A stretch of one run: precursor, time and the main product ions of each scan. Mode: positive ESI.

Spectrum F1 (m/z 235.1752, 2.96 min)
strong (>30%): 86.097 160.048 188.968 219.064 219.106 228.961
medium (5-30%): 231.031

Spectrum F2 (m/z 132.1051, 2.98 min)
strong (>30%): 86.100

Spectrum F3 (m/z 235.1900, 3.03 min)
strong (>30%): 86.096 188.971 207.055

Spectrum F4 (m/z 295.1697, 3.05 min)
strong (>30%): 139.051 295.172
medium (5-30%): 85.104 107.064 110.070 177.040 179.016 255.263 273.002 276.910

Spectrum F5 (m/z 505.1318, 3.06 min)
strong (>30%): 505.136
medium (5-30%): 191.146 209.153 237.045 250.177 301.167 354.237 380.996 445.165 489.250

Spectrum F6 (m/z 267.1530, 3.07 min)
strong (>30%): 249.112 267.157
medium (5-30%): 151.149 177.051 189.132 191.144 208.043 217.075 237.112 249.157

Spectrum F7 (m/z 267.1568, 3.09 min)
strong (>30%): 267.156
medium (5-30%): 249.110
weak (<5%): 97.101 117.091 143.072 175.067 203.063 209.114 243.996 250.120

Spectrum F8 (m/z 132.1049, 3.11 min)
strong (>30%): 86.094 132.104

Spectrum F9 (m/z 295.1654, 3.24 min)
strong (>30%): 192.112 295.162
medium (5-30%): 101.060 139.053 160.070 161.019 190.038 238.223 255.270 277.248

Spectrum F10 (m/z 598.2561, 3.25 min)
strong (>30%): 173.061 205.091 265.107 266.107 401.160
medium (5-30%): 183.073 206.088 217.085 402.156 582.204

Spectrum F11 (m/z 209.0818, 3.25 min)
strong (>30%): 149.058 209.083
medium (5-30%): 116.040 163.074 167.066 173.143 177.050
weak (<5%): 193.145

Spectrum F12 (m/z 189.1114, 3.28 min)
strong (>30%): 189.109
medium (5-30%): 102.970 107.092 125.095 147.017 153.953 171.102 172.111 173.033
weak (<5%): 167.944

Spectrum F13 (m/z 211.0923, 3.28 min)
strong (>30%): 211.095
medium (5-30%): 164.100

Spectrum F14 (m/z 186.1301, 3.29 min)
strong (>30%): 163.114 186.129
medium (5-30%): 77.010 99.063 121.068 127.096 143.992 145.099 163.003 181.126

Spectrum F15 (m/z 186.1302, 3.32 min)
strong (>30%): 163.114 186.129
medium (5-30%): 117.001 121.103 126.092 130.048 134.008 145.101 164.119 181.127

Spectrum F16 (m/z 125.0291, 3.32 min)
strong (>30%): 84.959 125.033
medium (5-30%): 102.969 120.983

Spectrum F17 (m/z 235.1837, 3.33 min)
strong (>30%): 86.097 218.111

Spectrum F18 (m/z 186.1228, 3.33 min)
strong (>30%): 163.114
medium (5-30%): 111.039 123.085 145.104 145.926 163.933 181.123 181.953 181.990 182.129

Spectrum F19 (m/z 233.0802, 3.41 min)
strong (>30%): 217.268 226.968

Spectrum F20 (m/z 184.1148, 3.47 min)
strong (>30%): 184.115
medium (5-30%): 113.968 115.057 126.058 141.953 160.972 161.101 163.112 179.108 180.020

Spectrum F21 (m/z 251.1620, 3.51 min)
strong (>30%): 251.160
medium (5-30%): 173.100 176.114 229.924

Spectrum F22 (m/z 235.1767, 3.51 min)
strong (>30%): 86.096 167.974 194.942 207.058 219.106
medium (5-30%): 88.913

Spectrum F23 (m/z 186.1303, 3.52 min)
strong (>30%): 163.114 181.126
medium (5-30%): 135.945 144.090 145.116 163.000 164.118 169.099 179.113
weak (<5%): 182.046

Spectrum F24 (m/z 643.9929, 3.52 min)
strong (>30%): 240.894 343.140 393.123 460.983 485.011 540.825 541.204 546.969 553.196 555.255

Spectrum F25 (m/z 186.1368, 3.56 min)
strong (>30%): 163.113 181.125
medium (5-30%): 107.048 109.048 125.040 146.112 163.089 179.103

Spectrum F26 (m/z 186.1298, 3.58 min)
strong (>30%): 163.115 181.122 186.133
medium (5-30%): 93.071 127.099 163.939 164.115 177.029 180.115 182.129

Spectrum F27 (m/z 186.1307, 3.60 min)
strong (>30%): 163.115 186.131
medium (5-30%): 156.966 164.122 165.111 181.126
weak (<5%): 111.079 127.094 145.103 169.087

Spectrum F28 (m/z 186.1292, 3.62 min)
strong (>30%): 163.112 181.126 186.130
medium (5-30%): 97.103 98.053 127.093 145.104 145.926 164.115 179.978

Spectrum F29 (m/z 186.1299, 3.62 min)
strong (>30%): 163.116 181.125 186.130
medium (5-30%): 82.077 109.067 115.062 145.100 164.116 181.949 182.126

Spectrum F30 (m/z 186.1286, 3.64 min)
strong (>30%): 163.113 181.126 186.128
medium (5-30%): 127.094 145.105 181.948 182.123

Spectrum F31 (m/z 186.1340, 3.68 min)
strong (>30%): 163.116 181.125 186.130
medium (5-30%): 94.044 95.090 97.104 107.085 127.092 164.117
weak (<5%): 161.964

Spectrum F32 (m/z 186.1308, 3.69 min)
strong (>30%): 163.117
medium (5-30%): 89.021 93.038 127.093 143.097 145.089 164.122 178.983 181.125 182.129

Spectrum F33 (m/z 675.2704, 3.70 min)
strong (>30%): 151.039 182.050 295.071 313.091
medium (5-30%): 235.102 399.147 530.886 576.102 607.292 635.336

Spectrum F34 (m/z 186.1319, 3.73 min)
strong (>30%): 163.115 181.125 186.129
medium (5-30%): 79.022 101.041 103.062 127.093 145.104 169.125 182.128

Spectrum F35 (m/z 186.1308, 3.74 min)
strong (>30%): 163.115 181.124 186.129
medium (5-30%): 99.061 117.983 118.940 167.999 174.034 181.946
weak (<5%): 160.183

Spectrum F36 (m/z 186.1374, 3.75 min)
strong (>30%): 163.117 164.113
medium (5-30%): 98.029 127.090 128.098 145.098 161.093 163.023 163.072 181.123

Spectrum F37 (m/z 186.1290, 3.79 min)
strong (>30%): 163.113 181.123 186.130
medium (5-30%): 96.021 127.093 128.092 145.105 146.105 165.108 167.105

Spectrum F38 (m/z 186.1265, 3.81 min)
strong (>30%): 163.115 181.125
medium (5-30%): 121.071 145.101 164.121
weak (<5%): 80.047 89.043 97.994 153.066 182.124

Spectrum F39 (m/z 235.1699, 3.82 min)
strong (>30%): 86.095 194.908 196.995 229.013
medium (5-30%): 177.940 194.985 205.087 216.965

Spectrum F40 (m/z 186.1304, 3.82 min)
strong (>30%): 163.114 186.130
medium (5-30%): 79.019 85.047 121.066 145.103 162.091 164.120 181.125 182.129

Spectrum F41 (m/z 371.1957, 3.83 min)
strong (>30%): 165.072 200.094 201.098 214.093 215.154 353.181 371.196
medium (5-30%): 175.151 241.055 359.249

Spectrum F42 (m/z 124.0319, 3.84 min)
strong (>30%): 98.983

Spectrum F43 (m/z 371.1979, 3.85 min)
strong (>30%): 200.093 371.195
medium (5-30%): 113.064 173.015 201.101 219.068 231.154 248.980 274.937 369.192

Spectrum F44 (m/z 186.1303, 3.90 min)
strong (>30%): 163.115 186.129
medium (5-30%): 96.016 125.100 140.076 145.103 163.066 164.118 181.124
weak (<5%): 121.066

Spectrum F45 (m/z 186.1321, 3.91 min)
strong (>30%): 163.114 186.131
medium (5-30%): 83.083 127.095 145.104 159.009 164.115 181.125 182.125
weak (<5%): 128.094

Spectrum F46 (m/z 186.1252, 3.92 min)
strong (>30%): 163.114 181.126
medium (5-30%): 117.074 121.067 139.115 145.109 162.098 164.122 177.019

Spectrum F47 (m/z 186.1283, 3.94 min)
strong (>30%): 163.115 181.123 186.131
medium (5-30%): 127.093 145.103 146.109 163.940 164.112 169.086 182.126

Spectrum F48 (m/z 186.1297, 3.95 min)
strong (>30%): 163.113 181.124 186.131
medium (5-30%): 93.034 128.095 161.100 164.115
weak (<5%): 97.048 99.063 145.104

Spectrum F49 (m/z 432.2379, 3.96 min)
strong (>30%): 432.240
medium (5-30%): 155.075 182.110 203.067 238.950 246.109 266.154 311.230 313.188 373.109

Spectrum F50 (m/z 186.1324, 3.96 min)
strong (>30%): 163.115 181.123 186.129
medium (5-30%): 145.105 164.115 169.080
weak (<5%): 121.062 127.094 157.098 161.967

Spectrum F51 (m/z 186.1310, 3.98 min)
strong (>30%): 163.114 181.127 186.131
medium (5-30%): 93.037 99.061 110.036 121.074 127.093 139.083 145.107

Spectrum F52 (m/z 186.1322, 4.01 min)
strong (>30%): 163.114 186.131
medium (5-30%): 127.092 145.104 164.116 181.125 182.125
weak (<5%): 79.022 95.020 147.111

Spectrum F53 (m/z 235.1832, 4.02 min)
strong (>30%): 235.180
medium (5-30%): 86.095 176.978 193.051
weak (<5%): 122.103 192.949 206.981 212.972 219.169

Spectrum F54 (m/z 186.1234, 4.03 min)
strong (>30%): 163.116
medium (5-30%): 164.113 181.125 182.126
weak (<5%): 102.036 121.064 145.108 146.101 161.095 163.954

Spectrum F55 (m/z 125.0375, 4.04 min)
strong (>30%): 95.096 97.066

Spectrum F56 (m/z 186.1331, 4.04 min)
strong (>30%): 163.114 186.131
medium (5-30%): 127.090 145.102 164.120 165.114 181.125 182.131
weak (<5%): 103.056 107.053

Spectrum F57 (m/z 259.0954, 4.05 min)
strong (>30%): 259.094
medium (5-30%): 171.100 213.001 225.149 225.179 227.130 234.023 241.043 257.257

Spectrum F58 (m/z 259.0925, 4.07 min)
strong (>30%): 194.978 253.030

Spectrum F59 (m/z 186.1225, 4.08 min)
strong (>30%): 163.115 181.127
medium (5-30%): 93.038 127.095 145.103 164.118 182.130
weak (<5%): 89.040 97.991 139.077

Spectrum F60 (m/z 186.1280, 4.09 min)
strong (>30%): 163.115 186.131
medium (5-30%): 121.065 127.097 145.104 181.126
weak (<5%): 163.147 164.114 169.083 182.124

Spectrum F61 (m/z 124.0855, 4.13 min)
strong (>30%): 124.033 124.088

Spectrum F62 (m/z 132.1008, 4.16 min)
strong (>30%): 86.096 132.102

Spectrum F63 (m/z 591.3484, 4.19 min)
strong (>30%): 233.133 278.191
medium (5-30%): 89.064 177.109 217.092 230.146 279.187 282.043 283.178 425.106

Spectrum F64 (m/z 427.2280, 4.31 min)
strong (>30%): 427.224
medium (5-30%): 173.082 185.055 192.075 262.966 283.215 323.228 324.255 425.178 425.242

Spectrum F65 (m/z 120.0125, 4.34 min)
strong (>30%): 120.012
medium (5-30%): 102.054 103.050

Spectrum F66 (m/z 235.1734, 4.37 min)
strong (>30%): 86.094 101.054 175.078 188.970 192.935 229.999
medium (5-30%): 100.991 193.945

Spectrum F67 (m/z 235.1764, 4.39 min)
strong (>30%): 235.179
medium (5-30%): 86.097 134.919 217.149 218.147 224.994 228.975
weak (<5%): 177.983 217.263

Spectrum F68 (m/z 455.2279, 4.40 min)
strong (>30%): 171.039 211.086 218.162 245.131 267.111 282.250 309.154 313.209 403.180 437.191

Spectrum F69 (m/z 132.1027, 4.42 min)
strong (>30%): 132.105
medium (5-30%): 86.092 87.098 122.018
weak (<5%): 128.893

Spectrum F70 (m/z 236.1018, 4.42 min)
strong (>30%): 125.032 190.159

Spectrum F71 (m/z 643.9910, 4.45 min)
strong (>30%): 103.050 177.111 195.121 288.029 288.072 288.907 291.213 344.091 391.031 430.269

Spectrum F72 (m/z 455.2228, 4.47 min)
strong (>30%): 455.229
medium (5-30%): 135.044 247.139 274.935 305.015 328.132 333.935 354.137 419.250 435.147

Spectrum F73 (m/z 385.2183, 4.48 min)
strong (>30%): 385.218
medium (5-30%): 119.086 200.030 210.969 264.953 266.001 305.170 323.106 349.036 369.100

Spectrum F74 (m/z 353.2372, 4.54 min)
strong (>30%): 225.033 227.032 253.121 270.814 305.117 321.878 351.157 351.194 351.229 351.281

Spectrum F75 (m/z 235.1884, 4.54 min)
strong (>30%): 86.096 126.022
medium (5-30%): 135.086 207.056 210.954 217.112

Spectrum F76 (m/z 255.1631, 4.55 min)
strong (>30%): 93.067 110.068 135.119 140.999 153.168 167.084 195.137 226.990
medium (5-30%): 117.997 167.140

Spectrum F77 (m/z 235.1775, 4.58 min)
strong (>30%): 235.178
medium (5-30%): 86.097 193.049 194.981 206.968 229.997 231.002
weak (<5%): 150.937

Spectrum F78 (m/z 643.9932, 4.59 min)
strong (>30%): 88.030 89.059 219.064 243.050 331.176 387.199 528.321 568.068 596.977 639.955

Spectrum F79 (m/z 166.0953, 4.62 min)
strong (>30%): 166.099
medium (5-30%): 84.961 102.968 124.086 125.083 125.982 139.104 143.997 162.010
weak (<5%): 126.104

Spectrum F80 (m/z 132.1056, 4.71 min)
strong (>30%): 132.102
medium (5-30%): 86.103 91.016 113.963 122.018

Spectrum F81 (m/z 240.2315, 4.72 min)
strong (>30%): 240.234
medium (5-30%): 165.157

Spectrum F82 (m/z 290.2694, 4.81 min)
strong (>30%): 290.271
medium (5-30%): 170.085 175.027 239.222 242.243 243.249 255.224 273.274 288.293

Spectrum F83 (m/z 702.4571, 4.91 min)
strong (>30%): 280.260 316.281 317.288
medium (5-30%): 197.197 281.266 298.276 299.274 318.297 409.166 644.011

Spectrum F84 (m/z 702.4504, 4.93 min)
strong (>30%): 280.261 316.286
medium (5-30%): 227.055 243.104 298.280 302.956 317.285 409.175 644.033 645.010

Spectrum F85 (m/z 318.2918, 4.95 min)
strong (>30%): 280.262 281.264
medium (5-30%): 197.187 250.251 263.228 278.248 298.275 299.278 316.280 318.288

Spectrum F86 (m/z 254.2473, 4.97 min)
strong (>30%): 254.245
medium (5-30%): 159.039 168.032 181.098 224.237 236.231 237.106 247.094

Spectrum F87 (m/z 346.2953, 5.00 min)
strong (>30%): 227.199
medium (5-30%): 174.992 176.979 203.110 280.192 288.915 304.864 308.146 316.873 331.866

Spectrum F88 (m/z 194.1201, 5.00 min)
strong (>30%): 194.118
medium (5-30%): 148.081 160.979
weak (<5%): 161.168

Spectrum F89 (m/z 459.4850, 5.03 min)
strong (>30%): 230.247 459.483
medium (5-30%): 106.070 212.236 228.760 230.914 231.249 270.137 354.316 440.357

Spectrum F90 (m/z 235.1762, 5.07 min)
strong (>30%): 86.095 171.029 172.114 174.985 176.082 216.987 218.093

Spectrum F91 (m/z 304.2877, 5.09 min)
strong (>30%): 134.980 169.038 215.898 242.240 243.964 256.266 268.264 286.294
medium (5-30%): 200.101 265.148

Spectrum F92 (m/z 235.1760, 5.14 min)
strong (>30%): 86.097 195.108
medium (5-30%): 87.098 116.002 151.078 194.978 203.995 211.983 223.043

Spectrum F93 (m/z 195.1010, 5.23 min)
strong (>30%): 167.070
medium (5-30%): 113.963 125.052 135.042 186.090

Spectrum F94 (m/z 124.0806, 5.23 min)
strong (>30%): 124.087
medium (5-30%): 123.054 124.040
weak (<5%): 124.221

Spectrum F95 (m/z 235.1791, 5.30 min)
strong (>30%): 235.183
medium (5-30%): 125.033 219.124 223.054

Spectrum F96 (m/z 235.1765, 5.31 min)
strong (>30%): 235.179
medium (5-30%): 87.102 119.049 167.055 170.963 217.100
weak (<5%): 126.025

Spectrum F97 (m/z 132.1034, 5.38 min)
strong (>30%): 86.100 132.101
medium (5-30%): 115.044

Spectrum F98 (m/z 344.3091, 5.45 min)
strong (>30%): 278.282 308.290
medium (5-30%): 123.116 130.081 171.119 190.965 225.219 306.274 326.302 341.126

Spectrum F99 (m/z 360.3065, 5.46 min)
strong (>30%): 132.104 208.971 225.181 243.054
medium (5-30%): 119.050 142.124 255.230 279.229 358.269

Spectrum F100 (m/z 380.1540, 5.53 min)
strong (>30%): 378.286 380.155
medium (5-30%): 143.083 251.127 289.175 294.193 299.091 323.054 364.189

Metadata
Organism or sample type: Homo sapiens
Acquired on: maXis
Preparation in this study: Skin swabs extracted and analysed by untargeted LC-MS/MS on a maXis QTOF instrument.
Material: skin swab
Clinical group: psoriasis
Title: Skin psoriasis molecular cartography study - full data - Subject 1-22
